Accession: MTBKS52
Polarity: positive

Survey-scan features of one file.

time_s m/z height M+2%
445 142.964 6.1e0 -
445 130.011 1.7e1 -
447 115.966 2.6e1 -
447 112.964 1.6e1 -
447 111.518 1.1e1 -
447 331.078 1.1e1 -
447 112.516 9.1e0 -
448 141.964 5.1e1 -
448 169.978 2.1e1 -
448 102.025 1.3e1 -
449 186.961 4.7e1 -
449 130.007 1.5e1 -
449 275.893 6.1e0 -
450 112.519 1.2e1 -
450 303.884 1.2e1 -
451 111.522 1.1e1 -
451 142.985 6.1e0 -
452 1461.770 7.1e0 -
453 158.001 2.4e1 -
453 112.957 1.0e1 -
453 258.885 1.2e1 -
453 138.980 6.1e0 -
454 100.509 1.3e1 -
454 117.963 1.0e1 -
454 113.016 7.1e0 -
454 156.971 1.5e1 -
455 154.994 1.7e1 -
455 389.169 3.6e1 -
456 1097.546 5.4e1 -
456 362.294 5.3e1 -
456 308.091 3.9e1 -
456 135.117 3.8e1 -
456 376.306 3.7e1 -
456 150.137 2.6e1 -
456 325.100 1.7e1 -
457 161.135 1.6e1 -
457 145.932 1.2e1 -
458 100.507 1.6e1 -
459 128.956 5.1e1 -
459 143.962 1.1e1 -
459 184.992 9.0e0 -
459 236.945 6.1e0 -
460 241.886 2.2e1 -
460 208.943 7.1e0 -
460 141.961 4.6e1 -
460 186.954 4.1e1 -
462 752.304 3.5e1 -
462 481.231 3.3e1 -
462 121.101 3.1e1 -
462 598.303 2.1e1 -
462 239.140 7.8e0 -
463 480.235 4.3e1 -
463 267.113 3.6e1 -
463 105.071 2.8e1 -
463 272.094 2.2e1 -
463 109.105 1.1e1 -
463 137.091 1.1e1 -
464 114.972 1.1e1 -
465 171.995 1.6e1 -
465 130.004 1.3e1 -
465 566.313 1.4e1 -
466 158.866 6.1e0 -
466 154.991 2.1e1 -
466 139.987 1.7e1 -
466 139.021 1.0e1 -
467 111.518 1.3e1 -
467 117.930 8.0e0 -
468 145.929 1.5e1 -
469 171.994 1.5e1 -
469 111.982 3.8e1 -
469 158.001 3.5e1 -
471 112.960 1.9e1 -
471 126.957 7.5e0 -
471 113.018 7.1e0 -
472 114.970 1.7e1 -
472 143.966 1.4e1 -
472 112.518 7.1e0 -
474 100.509 2.0e1 -
474 144.981 6.1e0 -
475 130.008 2.1e1 -
475 524.247 1.5e1 -
475 171.999 1.5e1 -
475 112.956 1.5e1 -
475 115.966 2.4e1 -
475 679.260 2.0e1 -
475 141.001 8.1e0 -
475 100.011 6.1e0 -
476 680.270 3.8e1 -
476 505.279 3.3e1 -
476 682.267 2.8e1 -
476 258.227 1.7e1 -
476 621.243 6.7e0 -
477 445.285 6.1e0 -
477 607.304 4.5e1 -
478 283.243 5.1e1 -
478 513.288 3.5e1 -
478 485.292 3.4e1 -
479 258.888 9.1e0 -
479 131.967 8.1e0 -
479 199.984 6.1e0 -
479 115.967 2.2e1 -
479 154.990 2.1e1 -
480 186.955 3.7e1 -
480 147.964 7.1e0 -
480 112.517 6.1e0 -
480 139.018 7.1e0 -
483 111.988 2.3e1 -
483 171.994 1.6e1 -
483 102.013 1.0e1 -
483 143.038 1.0e1 -
484 550.316 1.5e1 -
484 184.986 1.4e1 -
484 158.005 2.8e1 -
484 549.306 2.5e1 -
484 129.958 7.1e0 -
485 112.015 4.1e1 -
485 187.966 7.1e0 -
485 241.888 1.9e1 -
485 115.966 1.8e1 -
485 143.961 1.5e1 -
486 165.986 9.1e0 -
486 100.012 7.7e0 -
486 141.964 5.0e1 -
486 156.994 1.1e1 -
486 112.979 6.3e0 -
487 111.522 1.4e1 -
487 159.965 1.9e1 -
488 176.970 6.1e0 -
488 236.931 8.1e0 -
489 139.989 1.9e1 -
489 112.517 1.0e1 -
490 101.072 6.1e0 -
491 141.001 1.2e1 -
492 158.003 2.5e1 -
492 169.980 2.2e1 -
493 110.015 3.4e1 -
493 149.952 8.1e0 -
493 158.006 2.5e1 -
493 111.520 1.6e1 -
493 275.890 6.1e0 -
494 145.926 1.3e1 -
494 100.508 2.8e1 -
495 113.014 1.0e1 -
496 229.196 8.1e0 -
496 147.979 6.8e0 -
496 154.993 2.3e1 -
497 169.976 1.8e1 -
497 303.894 9.3e0 -
497 211.165 6.1e0 -
498 130.010 1.7e1 -
498 228.196 5.1e1 -
500 169.980 1.8e1 -
500 111.519 1.7e1 -
501 149.956 1.0e1 -
501 159.969 1.6e1 -
502 115.964 2.1e1 -
503 110.521 8.2e0 -
503 156.969 1.5e1 -
504 139.983 2.3e1 -
504 241.886 1.6e1 -
504 158.156 1.0e1 -
504 102.016 6.6e0 -
505 154.991 2.1e1 -
505 110.019 3.3e1 -
505 113.013 1.0e1 -
506 141.963 4.7e1 -
507 143.035 7.1e0 -
507 143.959 1.6e1 -
508 112.957 1.9e1 -
508 171.996 1.7e1 -
508 140.997 9.6e0 -
509 184.986 1.5e1 -
509 117.937 9.0e0 -
510 139.988 2.3e1 -
511 115.968 1.9e1 -
511 101.505 6.1e0 -
511 138.973 8.1e0 -
511 101.070 6.1e0 -
512 142.959 8.1e0 -
513 182.973 1.9e1 -
513 362.224 9.1e0 -
514 111.519 1.7e1 -
514 130.009 1.4e1 -
515 102.014 8.6e0 -
516 111.984 3.0e1 -
516 156.970 1.7e1 -
517 169.978 1.9e1 -
518 143.960 1.9e1 -
518 141.959 4.9e1 -
518 186.961 4.8e1 -
518 158.001 2.2e1 -
518 303.897 1.1e1 -
519 114.966 7.1e0 -
519 115.965 2.2e1 -
521 102.008 8.1e0 -
521 153.983 1.1e1 -
522 112.955 1.5e1 -
522 145.928 1.3e1 -
522 100.509 2.4e1 -
522 182.973 1.8e1 -
523 114.974 1.2e1 -
523 127.971 6.1e0 -
523 112.515 1.3e1 -
524 111.984 2.7e1 -
525 159.964 1.8e1 -
525 171.994 1.7e1 -
525 143.969 9.9e0 -
527 169.978 1.9e1 -
528 139.988 2.5e1 -
528 111.522 1.4e1 -
528 158.005 2.4e1 -
529 112.957 1.1e1 -
530 117.962 1.0e1 -
530 130.006 1.0e1 -
530 176.975 7.1e0 -
530 208.943 7.1e0 -
530 199.991 7.5e0 -
530 153.005 6.1e0 -
531 111.517 1.7e1 -
531 303.884 1.0e1 -
531 110.019 3.2e1 -
531 110.518 6.1e0 -
532 100.009 6.9e0 -
533 154.990 2.1e1 -
533 130.011 1.5e1 -
533 171.997 1.5e1 -
533 113.015 1.2e1 -
533 142.990 6.1e0 -
534 275.203 3.1e1 -
534 143.036 6.1e0 -
534 112.961 1.8e1 -
534 143.963 1.5e1 -
535 257.198 7.1e0 -
536 112.517 1.0e1 -
536 117.935 8.1e0 -
536 159.971 1.6e1 -
536 143.960 1.6e1 -
537 139.988 2.5e1 -
538 158.004 3.4e1 -
538 100.509 2.2e1 -
538 110.523 8.1e0 -
539 117.958 1.2e1 -
540 143.963 1.1e1 -
540 297.246 2.2e1 -
540 114.972 1.3e1 -
541 112.519 1.2e1 -
542 169.979 2.1e1 -
544 130.010 1.5e1 -
544 100.012 8.1e0 -
544 111.518 1.8e1 -
546 153.991 7.1e0 -
547 795.335 3.2e1 -
547 112.961 1.4e1 -
547 440.089 1.4e1 -
547 145.932 1.1e1 -
547 419.229 4.3e1 -
547 425.135 4.0e1 -
547 410.161 3.1e1 -
547 366.040 2.5e1 -
547 321.044 1.6e1 -
547 171.993 1.6e1 -
547 117.936 8.0e0 -
548 154.989 2.2e1 -
548 235.013 1.9e1 -
548 248.011 7.1e0 -
548 204.981 6.1e0 -
548 486.093 4.1e1 -
548 140.987 1.2e1 -
549 101.064 7.1e0 -
549 142.988 6.5e0 -
549 139.986 2.5e1 -
549 130.009 1.3e1 -
550 139.990 3.0e1 -
551 113.017 1.0e1 -
552 111.984 3.0e1 -
552 169.980 1.9e1 -
552 236.939 1.1e1 -
552 199.990 7.1e0 -
554 143.039 7.6e0 -
555 102.011 8.7e0 -
556 141.959 4.7e1 -
556 111.522 1.5e1 -
556 199.997 6.1e0 -
557 100.508 2.7e1 -
558 142.955 6.6e0 -
558 166.985 6.1e0 -
559 139.987 2.5e1 -
559 303.887 1.0e1 -
559 116.978 6.6e0 -
559 112.957 1.6e1 -
559 113.015 1.4e1 -
561 112.515 1.6e1 -
561 101.070 7.1e0 -
562 110.019 3.0e1 -
563 142.987 8.1e0 -
563 113.009 6.1e0 -
564 116.971 8.1e0 -
564 101.507 6.1e0 -
564 144.982 7.1e0 -
565 115.968 2.2e1 -
565 130.009 1.7e1 -
565 147.969 6.1e0 -
566 111.520 2.0e1 -
567 182.977 2.7e1 -
567 158.002 2.9e1 -
567 165.981 8.1e0 -
568 186.962 5.1e1 -
569 117.963 1.3e1 -
569 140.957 7.6e0 -
569 243.881 7.1e0 -
569 171.995 1.6e1 -
569 143.953 1.2e1 -
569 101.073 7.1e0 -
570 112.961 1.5e1 -
570 154.987 2.1e1 -
571 125.974 7.8e0 -
572 186.958 5.3e1 -
572 165.990 1.0e1 -
572 102.014 9.7e0 -
572 176.975 6.1e0 -
572 101.009 6.1e0 -
573 112.519 1.1e1 -
573 117.958 1.1e1 -
573 182.186 6.1e0 -
574 130.006 1.8e1 -
574 223.990 7.4e0 -
574 115.964 2.4e1 -
575 116.974 6.1e0 -
576 130.009 1.6e1 -
576 111.987 1.9e1 -
576 112.955 1.2e1 -
577 143.040 1.1e1 -
578 100.015 1.1e1 -
578 176.972 6.1e0 -
579 143.962 1.6e1 -
579 153.981 9.1e0 -
580 139.991 2.7e1 -
581 114.972 9.3e0 -
581 169.978 1.5e1 -
582 111.983 2.4e1 -
582 110.019 3.5e1 -
583 186.960 4.8e1 -
583 236.937 1.3e1 -
583 145.931 1.2e1 -
585 128.955 5.0e1 -
587 141.004 1.1e1 -
587 199.989 9.1e0 -
588 953.700 1.3e1 -
588 165.986 1.0e1 -
588 275.199 8.1e0 -
588 241.888 2.3e1 -
588 153.984 1.0e1 -
589 186.956 4.7e1 -
589 953.491 1.8e1 -
589 943.696 1.7e1 -
589 100.509 2.5e1 -
589 156.968 1.3e1 -
590 115.966 2.8e1 -
590 184.985 1.9e1 -
590 100.010 7.1e0 -
590 1183.373 6.1e0 -
590 184.990 1.8e1 -
591 143.965 2.2e1 -
591 1191.381 1.6e1 -
591 1179.637 1.8e1 -
591 943.877 1.7e1 -
591 947.299 1.1e1 -
591 127.972 8.1e0 -
592 128.953 4.9e1 -
592 1178.873 1.2e1 -
592 110.520 6.1e0 -
592 1191.633 1.3e1 -
592 303.885 1.0e1 -
593 1180.129 9.1e0 -
593 138.977 7.1e0 -
594 1179.108 1.9e1 -
594 169.978 1.9e1 -
594 953.062 7.1e0 -
594 171.991 1.4e1 -
594 112.517 1.4e1 -
594 114.974 1.3e1 -
595 1192.111 8.1e0 -
595 1183.641 7.1e0 -
595 125.983 6.1e0 -
596 111.116 8.9e0 -
597 130.007 1.4e1 -
597 143.958 2.0e1 -
597 130.017 8.1e0 -
597 142.991 6.5e0 -
597 239.165 6.1e0 -
598 943.713 8.1e0 -
601 158.007 2.8e1 -
601 953.518 7.1e0 -
601 163.990 6.1e0 -
601 186.963 4.7e1 -
601 115.967 2.3e1 -
601 140.962 7.2e0 -
601 102.136 6.1e0 -
602 169.976 1.5e1 -
602 241.889 2.2e1 -
